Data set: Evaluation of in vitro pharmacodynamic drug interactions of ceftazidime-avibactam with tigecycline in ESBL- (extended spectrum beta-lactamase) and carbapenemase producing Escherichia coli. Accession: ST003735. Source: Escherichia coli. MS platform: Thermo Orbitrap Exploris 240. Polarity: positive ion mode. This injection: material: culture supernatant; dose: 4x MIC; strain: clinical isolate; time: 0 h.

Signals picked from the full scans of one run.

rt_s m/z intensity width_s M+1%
178 699.3904 1.1e6 21 33
178 721.4481 9.7e5 11 38
178 206.1173 8.1e5 11 -
178 677.4211 6.4e5 8 40
178 554.2807 6.2e5 12 -
179 350.2070 6.0e6 11 25
179 644.3753 2.8e6 8 28
179 378.2131 1.3e6 23 -
179 209.1282 9.5e5 13 -
179 719.4321 9.3e5 14 39
179 245.1281 9.2e5 15 -
180 362.2105 9.8e5 10 -
180 633.3116 6.9e5 12 -
181 120.0806 3.5e6 13 -
181 622.3796 2.4e6 9 31
181 85.0758 1.5e6 7 -
181 735.3908 1.0e6 13 -
181 493.2919 9.6e5 15 -
181 624.3961 9.0e5 12 39
181 513.2672 8.8e5 13 -
181 529.3014 6.7e5 6 -
182 261.0900 4.0e6 16 12
182 229.1470 1.4e6 18 -
182 235.1438 1.1e6 10 -
182 479.2968 7.6e5 29 27
182 416.2149 7.0e5 10 -
182 219.1489 7.0e5 13 -
183 445.3014 2.5e6 12 27
183 658.3786 9.2e5 9 48
183 521.1725 8.0e5 12 -
183 266.1508 7.6e5 12 -
184 285.1341 4.4e6 17 17
184 525.2699 2.6e6 16 33
184 265.1636 1.2e6 12 -
185 189.1020 9.8e5 7 -
185 385.2803 7.6e5 12 -
185 489.2367 6.4e5 13 37
186 358.1426 7.0e5 20 -
186 287.1709 4.6e6 10 -
186 396.1947 2.0e6 11 26
186 556.3332 1.4e6 16 29
186 231.1792 1.2e6 6 -
186 607.3800 1.1e6 19 36
186 174.1234 7.1e5 8 -
187 106.0496 9.5e5 4 -
188 420.1792 7.5e5 18 -
189 342.2131 2.1e6 12 -
189 227.1250 7.8e5 9 -
189 288.1743 6.8e5 9 -
190 415.2545 1.7e6 32 26
190 273.1440 6.4e5 59 -
191 229.1469 1.8e6 29 -
191 263.1453 1.4e6 5 -
191 429.2814 1.4e6 13 24
192 132.1017 6.8e6 9 -
192 229.1484 1.8e6 15 -
192 104.0527 1.4e6 8 -
193 231.1621 2.2e6 12 -
193 542.3537 6.6e5 18 -
193 441.2813 6.5e5 12 -
194 357.1651 2.0e6 13 20
194 619.3436 9.3e5 17 46
196 104.0526 1.1e6 6 -
196 587.3274 7.3e5 11 -
197 185.1645 2.0e6 14 -
198 487.3118 1.1e6 19 29
198 106.0496 7.8e5 8 -
198 70.0649 4.3e6 25 6
198 556.3693 3.5e6 16 29
198 185.1282 1.6e6 18 -
198 313.1541 1.3e6 10 22
199 305.1489 1.9e6 12 22
199 227.1751 1.1e6 18 -
199 231.2191 8.8e5 7 -
201 229.1638 1.2e6 19 -
201 417.2161 1.1e6 18 -
202 346.2331 2.0e6 22 -
202 249.0900 1.9e6 18 -
202 641.4218 9.4e5 28 -
203 132.1016 7.3e6 11 -
203 186.0870 4.0e6 8 11
203 213.1595 3.3e6 39 -
203 413.2753 3.2e6 23 -
203 266.0436 8.9e5 8 -
204 479.2523 8.7e5 14 -
204 584.3212 6.4e5 20 -
205 297.1262 7.1e6 27 17
205 70.0649 3.7e6 5 6
205 643.4377 3.4e6 18 34
205 726.3686 1.8e6 10 34
205 724.3529 8.0e5 9 43
206 231.1208 1.3e6 13 -
206 445.3015 1.3e6 15 26
206 414.2787 8.3e5 18 -
208 403.1494 6.7e6 18 24
208 359.1596 2.4e6 18 26
208 579.3574 7.1e5 24 -
209 594.3846 6.5e5 7 -
210 633.3117 2.6e6 16 41
210 259.1649 1.2e6 19 -
